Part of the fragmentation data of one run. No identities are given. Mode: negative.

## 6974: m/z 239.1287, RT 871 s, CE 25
STRONG, 30-100%	102.9557, 195.1379, 239.1281
MEDIUM, 5-30%	223.0278, 112.9847, 195.1008, 160.8357, 156.8222

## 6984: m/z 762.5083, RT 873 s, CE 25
STRONG, 30-100%	327.2317, 255.2334, 283.2433, 762.5118, 112.9850
MEDIUM, 5-30%	84.0655, 107.8897, 139.8279

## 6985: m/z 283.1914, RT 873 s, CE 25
STRONG, 30-100%	283.1932
MEDIUM, 5-30%	265.1796, 239.2025, 221.1902, 182.0108, 215.0089, 145.8194, 196.9145, 109.0539

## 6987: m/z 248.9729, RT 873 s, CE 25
STRONG, 30-100%	248.9728
MEDIUM, 5-30%	112.9845
WEAK, 0-5%	154.9727

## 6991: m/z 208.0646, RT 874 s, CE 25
STRONG, 30-100%	208.0642
WEAK, 0-5%	164.1076, 164.0696, 163.9854, 115.0285, 123.0105, 136.9914

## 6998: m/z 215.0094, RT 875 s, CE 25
STRONG, 30-100%	215.0092
WEAK, 0-5%	215.1273, 214.9598, 215.0479, 215.0573

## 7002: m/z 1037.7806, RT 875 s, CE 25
STRONG, 30-100%	279.2328, 281.2484, 1037.7831
MEDIUM, 5-30%	283.2640, 314.7534, 168.0588
WEAK, 0-5%	202.7970

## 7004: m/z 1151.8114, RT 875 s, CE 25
STRONG, 30-100%	1151.8109
MEDIUM, 5-30%	283.2635, 303.2326, 301.2169, 110.9361, 419.2569, 507.2705, 1045.9785, 277.8958, 257.8611

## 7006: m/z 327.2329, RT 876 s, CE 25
STRONG, 30-100%	301.2411, 301.1990, 75.0077, 283.2430
MEDIUM, 5-30%	136.8843

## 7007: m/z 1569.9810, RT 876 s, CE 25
STRONG, 30-100%	152.9942, 279.2341, 78.9578, 305.2481, 415.2245, 280.2356, 327.2322
MEDIUM, 5-30%	98.2695, 115.7170, 441.2399, 225.7521, 215.9381

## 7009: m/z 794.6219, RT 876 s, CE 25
STRONG, 30-100%	779.5988, 794.6218
MEDIUM, 5-30%	764.5773, 301.2165, 219.0662
WEAK, 0-5%	303.2346, 320.1393, 369.8701, 573.8159, 194.8936, 740.0128, 89.9253, 168.0469, 82.9785

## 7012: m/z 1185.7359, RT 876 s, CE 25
STRONG, 30-100%	152.9948, 279.2318, 433.2343, 1185.7330, 301.2122
MEDIUM, 5-30%	695.4675, 415.2267, 78.9579, 550.1115, 1153.2086, 1140.5874, 1173.8676, 631.7935, 94.9732

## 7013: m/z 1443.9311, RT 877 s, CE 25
STRONG, 30-100%	279.2322, 301.2307, 1443.9404, 152.9944, 415.2265
MEDIUM, 5-30%	743.4630, 227.2017, 433.2381, 78.9581, 643.4349, 1113.8429, 725.3647, 791.1478, 195.2199

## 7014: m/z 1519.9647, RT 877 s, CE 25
STRONG, 30-100%	279.2332, 152.9950, 415.2253
MEDIUM, 5-30%	303.2331, 78.9577, 743.4662, 1519.9667, 719.4647, 301.2182, 433.2349, 327.2341, 457.2326, 695.4669, 797.2676

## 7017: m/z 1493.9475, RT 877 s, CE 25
STRONG, 30-100%	279.2327, 301.2116, 1493.9443, 152.9949, 415.2258
MEDIUM, 5-30%	277.2196, 938.8810, 78.9581, 990.0915, 1094.7822, 693.4393, 1155.7781, 172.2068

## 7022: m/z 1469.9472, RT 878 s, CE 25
STRONG, 30-100%	279.2330, 152.9949, 1469.9478, 415.2256
MEDIUM, 5-30%	78.9578, 253.2158, 695.4661, 301.2219, 433.2334, 669.4486, 743.4664, 717.4459, 389.2097, 853.4389

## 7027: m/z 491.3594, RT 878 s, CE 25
STRONG, 30-100%	301.2288, 484.5203, 144.8935, 149.9889, 355.2895
MEDIUM, 5-30%	264.9373

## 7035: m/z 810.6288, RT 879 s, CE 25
STRONG, 30-100%	115.9197, 158.9745
MEDIUM, 5-30%	241.2164, 283.2635, 419.2572, 723.4973, 152.9947, 100.9324, 227.2009, 301.2349, 303.2338, 110.9482
WEAK, 0-5%	110.9400, 572.1219

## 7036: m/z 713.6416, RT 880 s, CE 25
STRONG, 30-100%	301.2358, 97.4197

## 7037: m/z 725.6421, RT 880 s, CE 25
STRONG, 30-100%	301.2169, 552.2543, 491.0420, 101.4778

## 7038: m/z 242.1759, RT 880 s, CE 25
STRONG, 30-100%	242.1753
MEDIUM, 5-30%	225.1499, 174.9551, 204.5773, 145.5334, 110.7995, 121.2321, 176.4001, 78.6705

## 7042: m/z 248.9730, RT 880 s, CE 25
STRONG, 30-100%	248.9728
WEAK, 0-5%	112.9846, 154.9728

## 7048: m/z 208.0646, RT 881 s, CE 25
STRONG, 30-100%	208.0643
WEAK, 0-5%	164.1075, 166.8385, 122.0250, 144.9026, 164.0708

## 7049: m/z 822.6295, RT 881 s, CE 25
STRONG, 30-100%	115.9195, 158.9744, 301.2021
MEDIUM, 5-30%	301.2427, 654.9110, 545.1249, 349.0124, 655.9493, 740.4219, 149.1397, 144.9045, 636.1597, 699.0391

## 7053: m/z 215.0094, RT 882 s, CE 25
STRONG, 30-100%	215.0093
WEAK, 0-5%	215.1276, 215.0580, 215.0483

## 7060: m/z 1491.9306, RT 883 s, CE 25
STRONG, 30-100%	279.2327, 1491.9186, 301.2297, 253.2164, 152.9954
MEDIUM, 5-30%	1092.9396, 357.8884, 266.0805, 740.4489, 309.7030, 415.2293, 459.1721, 1118.2917

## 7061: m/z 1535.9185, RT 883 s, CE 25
STRONG, 30-100%	1467.9248, 279.2321
MEDIUM, 5-30%	851.4249, 415.2249, 87.6616, 1146.0488, 301.2090, 144.9105, 366.8504, 336.8052, 179.2666, 83.4377, 708.8804, 586.3641

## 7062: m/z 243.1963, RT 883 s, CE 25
STRONG, 30-100%	243.1972, 174.9557
MEDIUM, 5-30%	146.9605, 225.1488, 231.2924, 181.1596, 216.0876, 187.9769, 125.0968, 120.0203

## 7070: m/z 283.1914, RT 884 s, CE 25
STRONG, 30-100%	283.1947
MEDIUM, 5-30%	265.1803, 221.1919, 76.1019, 84.0424

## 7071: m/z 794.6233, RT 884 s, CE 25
STRONG, 30-100%	779.6002, 794.6223
MEDIUM, 5-30%	301.2393, 301.2053, 289.1663, 764.5789, 401.4312, 303.2337, 281.2504, 100.0957

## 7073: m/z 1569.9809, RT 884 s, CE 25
STRONG, 30-100%	279.2325, 152.9953, 78.9578, 231.2887, 760.6108, 874.3275, 1011.9432, 161.3663, 169.5570, 111.1888, 101.0155, 143.3168

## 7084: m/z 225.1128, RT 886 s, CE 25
STRONG, 30-100%	225.1125
MEDIUM, 5-30%	181.1225, 181.1582, 207.1019, 97.0280, 116.8730

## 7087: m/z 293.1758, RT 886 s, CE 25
STRONG, 30-100%	236.1050, 221.1542, 293.1774
MEDIUM, 5-30%	220.1463, 193.1590, 249.1855
WEAK, 0-5%	236.0772, 221.1291

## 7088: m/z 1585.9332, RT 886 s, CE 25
STRONG, 30-100%	1517.9445, 279.2326
MEDIUM, 5-30%	853.4404, 415.2266, 901.4427, 152.9950, 228.0639, 301.2192, 121.8031, 488.5370, 769.9380
WEAK, 0-5%	497.1836, 228.0414, 900.4167

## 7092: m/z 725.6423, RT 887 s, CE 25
STRONG, 30-100%	301.2131, 227.1190, 227.1411, 104.9419, 76.9090, 104.9577

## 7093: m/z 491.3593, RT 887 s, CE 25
STRONG, 30-100%	242.1744, 158.9388, 75.0697, 349.8057, 157.8947, 244.2104, 168.0439, 129.9948

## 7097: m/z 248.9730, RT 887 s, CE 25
STRONG, 30-100%	248.9729
WEAK, 0-5%	112.9847

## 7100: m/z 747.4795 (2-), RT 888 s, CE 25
STRONG, 30-100%	279.2329
MEDIUM, 5-30%	415.2257, 327.2324, 152.9950, 280.2363, 283.2434, 301.2097
WEAK, 0-5%	463.2271, 687.5477, 416.2287, 1167.7195, 417.2790, 328.2357, 394.8584

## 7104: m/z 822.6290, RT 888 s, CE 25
STRONG, 30-100%	115.9196, 158.9749
MEDIUM, 5-30%	620.7553, 100.9321, 230.2337

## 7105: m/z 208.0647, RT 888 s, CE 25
STRONG, 30-100%	208.0643
MEDIUM, 5-30%	176.8580
WEAK, 0-5%	164.1066

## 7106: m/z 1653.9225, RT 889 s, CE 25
STRONG, 30-100%	1518.9189, 279.2323
MEDIUM, 5-30%	627.7871, 415.2218, 165.2510, 165.3924, 301.2130, 110.9432, 211.2342, 190.3894

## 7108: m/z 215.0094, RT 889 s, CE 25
STRONG, 30-100%	215.0093
WEAK, 0-5%	215.1276, 214.9604, 215.0580, 214.9700, 215.0480

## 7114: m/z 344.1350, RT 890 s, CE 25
STRONG, 30-100%	301.2078, 301.2455, 300.0018, 310.7791, 197.2264

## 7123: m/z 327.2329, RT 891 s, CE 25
STRONG, 30-100%	283.2429, 301.2234, 75.0077, 110.9350, 284.3495, 259.7646

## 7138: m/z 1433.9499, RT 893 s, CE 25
STRONG, 30-100%	279.2332, 415.2234, 152.9956
MEDIUM, 5-30%	265.2167, 228.8040, 696.4737, 280.2359, 78.9582, 695.4673, 682.4451, 433.2346, 298.6992, 225.7639, 237.2643

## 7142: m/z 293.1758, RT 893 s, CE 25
STRONG, 30-100%	236.1051, 221.1544, 293.1777
MEDIUM, 5-30%	220.1464, 193.1591, 249.1845
WEAK, 0-5%	236.0768

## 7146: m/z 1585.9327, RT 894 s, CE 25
STRONG, 30-100%	1517.9451, 279.2325
MEDIUM, 5-30%	853.4308, 415.2245, 901.4352, 152.9952, 430.4384, 403.7523, 197.2311, 77.0865, 283.2415, 177.2099, 134.5193, 101.3932

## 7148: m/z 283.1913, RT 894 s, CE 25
STRONG, 30-100%	221.1918, 239.2017

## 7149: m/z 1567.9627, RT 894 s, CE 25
STRONG, 30-100%	1567.9590, 279.2310, 301.2423, 152.9951, 901.4354, 301.2021, 415.2270
MEDIUM, 5-30%	903.4537, 126.2261, 723.3403, 87.6578, 860.5287, 276.4032

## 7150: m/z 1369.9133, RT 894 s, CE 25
STRONG, 30-100%	279.2328, 253.2171, 1369.9015, 152.9949, 227.1992, 415.2265, 508.3617
MEDIUM, 5-30%	301.2097, 459.5569

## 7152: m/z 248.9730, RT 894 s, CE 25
STRONG, 30-100%	248.9730
WEAK, 0-5%	112.9846

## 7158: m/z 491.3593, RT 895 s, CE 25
STRONG, 30-100%	301.2261, 197.8079, 110.9333
MEDIUM, 5-30%	195.1647

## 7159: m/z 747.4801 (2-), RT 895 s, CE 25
STRONG, 30-100%	279.2332
MEDIUM, 5-30%	327.2334, 415.2278, 687.5426, 280.2345, 152.9955, 416.2276, 579.6005, 366.7693, 301.2190, 1191.4154, 78.6704, 589.4736, 343.6683

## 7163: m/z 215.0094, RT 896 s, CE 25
STRONG, 30-100%	215.0093
WEAK, 0-5%	182.8586

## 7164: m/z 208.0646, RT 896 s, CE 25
STRONG, 30-100%	208.0644
MEDIUM, 5-30%	176.8583
WEAK, 0-5%	164.1072, 196.1904

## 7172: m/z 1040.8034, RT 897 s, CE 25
STRONG, 30-100%	281.2485, 1040.8114, 282.2519
MEDIUM, 5-30%	309.2810, 327.2330, 231.2913, 283.2664, 587.8875, 128.9743, 579.1806, 144.8972, 371.6576, 142.9967

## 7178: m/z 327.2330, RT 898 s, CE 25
STRONG, 30-100%	327.2296, 283.2434, 301.2267
MEDIUM, 5-30%	110.9444

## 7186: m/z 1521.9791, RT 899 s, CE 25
STRONG, 30-100%	279.2328, 152.9950, 415.2256
MEDIUM, 5-30%	305.2484, 1521.9753, 78.9579, 721.4816, 743.4678, 433.2360, 327.2323, 441.2391
WEAK, 0-5%	463.2239, 695.4650, 96.9684

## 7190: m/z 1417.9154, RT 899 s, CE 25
STRONG, 30-100%	1417.9142, 279.2330, 301.2211
MEDIUM, 5-30%	801.4083, 152.9948, 415.2255, 853.4400, 253.2156, 641.1974, 227.2028, 231.1545, 155.9532, 641.5651, 124.0692

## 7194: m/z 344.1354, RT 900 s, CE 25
STRONG, 30-100%	298.1313, 110.9320, 304.1799

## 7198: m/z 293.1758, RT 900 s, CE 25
STRONG, 30-100%	236.1051, 221.1543, 293.1775
MEDIUM, 5-30%	220.1463, 193.1591, 249.1864
WEAK, 0-5%	236.0765

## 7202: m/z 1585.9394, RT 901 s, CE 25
STRONG, 30-100%	279.2326, 1517.9319, 301.2274, 901.4366, 152.9955, 415.2268
MEDIUM, 5-30%	447.9710, 1466.1854, 152.0765, 317.8095, 212.0332, 255.7548, 1286.9290, 222.5225

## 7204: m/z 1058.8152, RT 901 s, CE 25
STRONG, 30-100%	1058.8118, 329.2477, 301.2393, 301.1984
MEDIUM, 5-30%	283.2645, 699.2462, 472.1649

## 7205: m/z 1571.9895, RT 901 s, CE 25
STRONG, 30-100%	279.2335, 152.9952, 1571.9813, 78.9581, 307.2642, 169.1433
MEDIUM, 5-30%	441.2360, 327.2367, 337.3768, 415.2258, 577.5557, 701.6632, 759.9180, 93.5707

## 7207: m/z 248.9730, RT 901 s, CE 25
STRONG, 30-100%	248.9729
WEAK, 0-5%	112.9846

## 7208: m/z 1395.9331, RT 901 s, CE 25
STRONG, 30-100%	279.2328, 1395.9316, 152.9950, 415.2259
MEDIUM, 5-30%	695.4661, 643.4340, 78.9579, 227.2010, 433.2363, 253.2176, 669.4532, 363.1946, 301.2064, 389.2112

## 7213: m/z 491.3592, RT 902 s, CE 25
STRONG, 30-100%	301.2235
MEDIUM, 5-30%	98.2678, 87.6545, 78.6666, 103.8129

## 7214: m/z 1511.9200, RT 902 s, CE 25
STRONG, 30-100%	1444.9258, 301.2137, 279.2331
MEDIUM, 5-30%	854.4472, 415.2189, 253.2169, 78.6729, 183.3732, 428.0444, 110.9397, 272.2452, 201.3106, 87.5074

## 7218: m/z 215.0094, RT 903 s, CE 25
STRONG, 30-100%	215.0093
WEAK, 0-5%	215.1282, 215.0582, 215.0483, 214.9608, 214.9704

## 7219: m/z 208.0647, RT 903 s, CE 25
STRONG, 30-100%	208.0646
MEDIUM, 5-30%	164.1071, 176.8577
WEAK, 0-5%	164.0714, 196.7999, 168.0474

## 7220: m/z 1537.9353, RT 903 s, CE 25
STRONG, 30-100%	1469.9431, 279.2326, 853.4462
MEDIUM, 5-30%	415.2243, 229.7970, 152.9959, 301.2117, 265.5230, 178.6857, 182.5423, 144.8993, 102.6812, 92.7629, 274.1501

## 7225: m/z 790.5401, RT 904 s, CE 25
STRONG, 30-100%	327.2332, 790.5439, 283.2644
MEDIUM, 5-30%	301.2118, 110.9380, 480.3062, 301.2468, 241.2130, 144.8992, 279.3016, 239.9345, 109.9593

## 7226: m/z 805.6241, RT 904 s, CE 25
STRONG, 30-100%	627.5222, 759.6161, 227.2629
MEDIUM, 5-30%	745.5562, 281.2478, 301.2248, 255.2332, 261.7124, 707.9714, 209.8573

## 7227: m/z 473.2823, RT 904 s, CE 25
STRONG, 30-100%	473.2833
MEDIUM, 5-30%	307.6637, 159.8783

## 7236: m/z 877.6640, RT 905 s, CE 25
STRONG, 30-100%	699.5675, 831.6626, 741.6085
MEDIUM, 5-30%	168.0461, 238.9731, 617.3401, 780.6133, 330.3499, 236.0420, 788.8478

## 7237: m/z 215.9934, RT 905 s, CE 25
STRONG, 30-100%	215.9932
WEAK, 0-5%	144.0083

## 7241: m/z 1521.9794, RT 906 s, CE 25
STRONG, 30-100%	279.2328, 152.9950, 415.2249
MEDIUM, 5-30%	1521.9825, 78.9580, 305.2485, 721.4812, 743.4640, 433.2377, 327.2345, 441.2411, 279.2666, 281.2465, 283.2430

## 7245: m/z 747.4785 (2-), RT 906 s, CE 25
STRONG, 30-100%	279.2331, 301.2371
MEDIUM, 5-30%	687.5432, 415.2249, 327.2306, 152.9951, 280.2362, 1402.9683, 262.5111, 125.6257, 401.7551, 106.3855, 168.0363

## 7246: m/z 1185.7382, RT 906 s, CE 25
STRONG, 30-100%	279.2329, 152.9950, 1185.7430, 433.2367, 415.2253
MEDIUM, 5-30%	78.9579, 695.4634, 301.2387, 398.7219, 1013.1185, 125.9043

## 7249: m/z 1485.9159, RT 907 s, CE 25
STRONG, 30-100%	279.2325, 1485.9169
MEDIUM, 5-30%	415.2251, 869.4130, 152.9952, 179.8995, 895.2383, 248.0284, 126.9202, 173.9643

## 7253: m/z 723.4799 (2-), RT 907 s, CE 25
STRONG, 30-100%	279.2328
MEDIUM, 5-30%	280.2360, 415.2254, 152.9949
WEAK, 0-5%	416.2297

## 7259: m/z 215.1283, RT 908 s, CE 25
STRONG, 30-100%	215.0094
WEAK, 0-5%	215.1269, 215.0590, 214.9702, 214.9612, 215.0481

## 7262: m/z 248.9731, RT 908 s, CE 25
STRONG, 30-100%	248.9730
WEAK, 0-5%	249.0350, 248.9116, 249.1498

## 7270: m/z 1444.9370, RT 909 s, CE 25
STRONG, 30-100%	1444.9349, 279.2326
MEDIUM, 5-30%	78.9577, 301.2133, 253.2175, 110.9333, 280.2393, 229.1945, 259.9854

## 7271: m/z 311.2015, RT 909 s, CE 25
STRONG, 30-100%	311.2025
MEDIUM, 5-30%	293.2125, 149.0965, 108.0636, 168.0475, 245.7194, 142.1862
WEAK, 0-5%	214.0942, 110.9716, 237.9882

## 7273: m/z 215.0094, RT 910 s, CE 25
STRONG, 30-100%	215.0094
WEAK, 0-5%	215.1276, 214.9597

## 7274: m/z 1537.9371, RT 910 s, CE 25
STRONG, 30-100%	1469.9491, 279.2329, 853.4443
MEDIUM, 5-30%	415.2259, 152.9957, 1522.2163, 182.0224, 805.1044, 335.2652, 104.6711, 889.4629, 372.3093, 259.2352, 178.1580

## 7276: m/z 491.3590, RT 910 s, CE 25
STRONG, 30-100%	301.2267
MEDIUM, 5-30%	232.5318

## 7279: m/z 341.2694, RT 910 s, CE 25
STRONG, 30-100%	301.2156, 75.0075, 297.2433, 239.0401, 281.0883
MEDIUM, 5-30%	283.2652, 341.2721, 124.8313, 95.1155, 213.9095

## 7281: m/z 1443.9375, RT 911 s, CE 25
STRONG, 30-100%	279.2335, 1443.9442, 827.4170
MEDIUM, 5-30%	415.2243, 152.9955, 853.4450, 859.2956, 451.4689, 588.2460, 380.2721, 636.9537, 128.1694, 117.0739

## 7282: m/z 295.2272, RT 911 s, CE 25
STRONG, 30-100%	295.2274
MEDIUM, 5-30%	110.9340
WEAK, 0-5%	213.8416

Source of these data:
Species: Mus musculus
Instrument: Thermo Q Exactive Plus Orbitrap
Study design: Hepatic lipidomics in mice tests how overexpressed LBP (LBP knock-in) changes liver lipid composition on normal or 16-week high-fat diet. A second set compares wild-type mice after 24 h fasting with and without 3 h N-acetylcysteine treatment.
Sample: treatment: 24 h fasting then N-acetylcysteine; time: 3 h NAC; material: liver; method: negative mode, reversed phase C18; genotype: wild type
Study: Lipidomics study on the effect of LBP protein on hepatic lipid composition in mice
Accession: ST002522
